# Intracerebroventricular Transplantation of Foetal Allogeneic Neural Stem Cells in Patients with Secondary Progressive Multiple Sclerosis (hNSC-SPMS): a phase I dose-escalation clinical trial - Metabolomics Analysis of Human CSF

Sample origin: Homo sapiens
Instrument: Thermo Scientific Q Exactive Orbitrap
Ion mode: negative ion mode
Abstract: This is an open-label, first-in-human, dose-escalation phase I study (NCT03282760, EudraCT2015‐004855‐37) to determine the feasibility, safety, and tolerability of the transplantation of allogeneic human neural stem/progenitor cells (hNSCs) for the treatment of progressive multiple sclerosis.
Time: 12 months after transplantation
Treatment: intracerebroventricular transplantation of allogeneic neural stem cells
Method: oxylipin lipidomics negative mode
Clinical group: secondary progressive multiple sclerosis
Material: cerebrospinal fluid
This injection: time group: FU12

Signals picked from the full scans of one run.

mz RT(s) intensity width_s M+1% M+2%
645.0658 267 3.2e5 3 - -
635.0371 267 1.7e5 2 43 51
647.0641 267 1.1e5 3 - -
377.0212 267 6.4e4 1 - -
358.0135 267 6.1e4 2 - -
162.8927 267 5.1e4 3 - -
731.1766 267 4.9e4 2 - -
241.1805 267 4.2e4 2 - -
203.0594 267 4.0e4 2 - -
289.9370 267 3.7e4 2 - -
583.4328 267 9.4e4 4 - -
121.0394 267 2.8e4 2 - -
115.0387 268 8.7e4 23 - -
434.1437 268 2.3e5 3 - -
503.0688 268 2.2e5 3 40 -
527.0200 268 2.0e5 2 26 -
646.0665 268 1.6e5 3 - -
389.2805 268 1.6e5 3 - -
180.9722 268 1.5e5 4 - -
361.0810 268 1.3e5 3 - -
478.0916 268 1.1e5 2 - -
667.0476 268 1.0e5 3 61 -
390.2735 268 7.0e4 2 - -
530.0033 268 7.0e4 3 - -
388.8652 268 6.7e4 3 - -
474.0937 268 6.0e4 3 - -
173.0809 268 5.7e4 6 - -
131.0336 268 4.3e4 5 - -
118.9255 268 3.7e4 7 - -
350.9703 268 2.7e5 2 27 -
226.9863 268 2.6e5 3 - -
208.9750 268 2.6e5 3 - -
539.0939 268 2.5e5 2 - -
761.1507 268 2.5e5 2 62 51
452.0719 268 2.4e5 3 32 24
465.0920 268 2.3e5 3 33 -
689.1109 268 2.2e5 2 - -
301.0054 268 2.0e5 3 - -
465.0550 268 2.0e5 2 42 -
540.0935 268 1.9e5 1 - -
690.1109 268 1.6e5 2 - -
491.0907 268 1.3e5 2 - -
717.1050 268 1.3e5 2 53 -
691.1090 268 1.3e5 2 - -
488.1078 268 1.1e5 3 - -
641.1072 268 1.1e5 2 - -
634.0146 268 1.0e5 3 - -
266.9631 268 9.5e4 2 - -
507.1036 268 8.0e4 2 - -
348.0103 268 7.5e4 2 - -
146.9819 268 6.6e4 8 - -
128.9583 268 6.3e4 3 - -
583.1381 268 5.8e4 12 - -
302.0229 268 5.6e4 3 - -
421.0310 268 5.3e4 4 - -
593.0389 268 5.1e4 2 - -
226.9625 268 4.9e4 3 - -
611.1326 268 4.3e4 3 - -
275.9713 268 2.9e4 2 - -
305.9636 269 2.2e5 2 - -
274.9715 269 2.1e5 2 - -
701.2518 269 2.1e5 3 65 43
417.0706 269 1.6e5 2 - -
363.0422 269 1.5e5 2 - -
507.1391 269 1.5e5 4 35 -
306.9612 269 1.4e5 3 - -
457.0511 269 1.3e5 3 39 -
287.0442 269 1.3e5 2 - -
473.0293 269 1.2e5 3 - -
244.9971 269 9.8e4 2 - -
489.1099 269 8.7e4 3 - -
469.0437 269 8.6e4 3 - -
443.0122 269 6.8e4 4 - -
209.9752 269 6.6e4 2 - -
102.9554 269 6.0e4 6 - -
532.9649 269 5.5e4 3 - -
102.7793 269 5.1e4 3 - -
503.0484 269 5.1e4 4 - -
519.1400 269 4.8e4 4 - -
227.1648 269 4.8e4 3 - -
159.0653 269 3.5e4 13 - -
104.9524 269 2.8e4 5 - -
434.1286 269 2.3e5 2 - -
525.0387 269 9.5e4 3 - -
487.0536 269 9.4e4 3 - -
390.2626 269 9.3e4 3 - -
501.0511 269 8.7e4 4 - -
302.9851 269 8.0e4 3 - -
483.0591 269 7.9e4 4 - -
431.1236 269 5.7e4 5 - -
145.0858 269 3.6e4 21 - -
360.9727 269 3.4e4 5 - -
477.0929 269 1.7e5 4 - -
569.0668 269 8.7e4 4 - -
215.0093 269 3.2e4 22 - -
379.1558 270 2.1e5 7 - -
279.1636 270 1.6e5 3 - -
433.0127 270 1.2e5 3 - -
151.0123 270 6.5e4 4 - -
275.1687 270 5.0e4 2 - -
432.0335 270 4.9e4 2 - -
298.1565 270 4.3e4 3 - -
101.9323 270 4.0e4 7 - -
565.0177 270 3.9e4 1 - -
558.9899 270 3.6e4 3 - -
353.2007 270 2.0e5 3 - -
523.0614 270 1.9e5 3 44 -
133.0395 270 3.2e4 8 - -
114.9327 270 2.8e4 19 - -
316.9475 270 3.5e4 2 - -
154.0499 270 2.0e4 14 - -
409.2724 271 7.3e4 2 - -
451.0227 271 7.0e4 2 37 38
463.2338 271 6.7e4 20 - -
313.2383 271 6.6e4 2 - -
145.0494 271 4.3e4 20 - -
465.1107 271 3.7e4 19 - -
613.3378 271 3.1e4 1 - -
479.0176 271 2.9e4 2 - -
256.2361 271 2.6e4 2 - -
132.9222 271 2.6e4 18 - -
183.0110 271 2.5e4 5 - -
243.1599 271 2.2e4 7 - -
267.0721 271 2.0e4 8 - -
447.0642 271 3.2e5 5 32 -
409.0215 271 1.1e5 2 19 51
493.0700 271 6.0e4 3 - -
729.4796 271 4.0e4 2 - -
125.0708 271 3.7e4 18 - -
127.0864 271 3.1e4 18 - -
138.0549 271 3.0e4 18 - -
134.0348 271 2.8e4 19 - -
201.1126 271 2.7e4 18 - -
127.0388 271 2.6e4 15 - -
160.9726 271 2.3e4 14 - -
127.0364 271 2.2e4 18 - -
463.0774 271 4.3e4 3 - -
218.9819 271 4.0e4 19 - -
151.0502 271 3.6e4 19 - -
144.0655 271 2.7e4 17 - -
481.1823 271 2.4e4 3 - -
222.6821 271 2.4e4 2 - -
397.2262 272 9.8e4 3 19 -
479.1852 272 6.2e4 3 - -
423.0444 272 5.0e4 2 - -
154.0863 272 4.2e4 19 - -
313.0430 272 3.5e4 6 - -
434.1027 272 2.2e4 3 - -
489.2139 272 3.2e5 3 23 -
557.2014 272 4.5e4 3 - -
372.0657 272 3.5e4 19 - -
588.3311 272 2.2e4 2 - -
105.0444 272 2.1e4 18 - -
121.0282 273 5.5e4 24 - -
441.2521 273 5.1e4 3 - -
345.1321 273 4.9e4 3 - -
327.0941 273 2.8e4 2 - -
789.4226 273 2.4e4 3 - -
132.0555 273 2.2e4 17 - -
341.2696 273 5.3e4 3 - -
525.0404 273 4.6e4 3 46 -
153.1023 273 2.4e4 17 - -
612.3306 273 2.6e4 2 - -
103.0386 274 1.1e5 20 - -
485.0200 274 4.0e4 2 - -
619.2889 274 3.6e4 2 - -
303.9888 274 3.3e4 18 - -
431.3165 274 2.2e4 2 - -
487.0175 274 2.2e4 2 - -
146.9602 274 2.1e4 18 - -
153.0659 274 2.1e4 17 - -
564.3305 274 2.0e4 3 - -
407.2570 275 1.6e5 2 26 30
291.2001 275 6.5e4 4 - -
137.0708 275 4.5e4 23 - -
283.2643 275 4.3e4 19 - -
160.8917 275 4.0e4 19 - -
179.0556 275 3.6e4 2 - -
405.0347 275 2.7e4 4 - -
164.8946 275 2.5e4 18 - -
463.0598 275 2.1e4 3 - -
409.2727 275 9.1e4 2 22 30
297.2435 275 8.4e4 13 - -
523.0619 275 7.0e4 3 48 32
583.4331 275 3.1e4 3 37 -
192.9281 276 2.2e4 18 - -
305.1759 276 2.0e5 8 20 -
307.0472 276 5.0e4 4 - -
503.2861 276 3.6e4 2 - -
173.1173 276 2.9e4 18 - -
373.1631 276 2.8e4 6 - -
185.1175 277 4.7e4 20 - -
291.0161 277 2.5e4 6 - -
164.9264 277 2.4e4 18 - -
233.0280 277 2.9e4 4 - -
169.0972 277 2.1e4 18 - -
588.3308 277 1.1e5 2 29 -
300.0426 277 1.0e5 3 - -
243.1963 277 9.1e4 3 - -
316.0568 277 6.4e4 3 - -
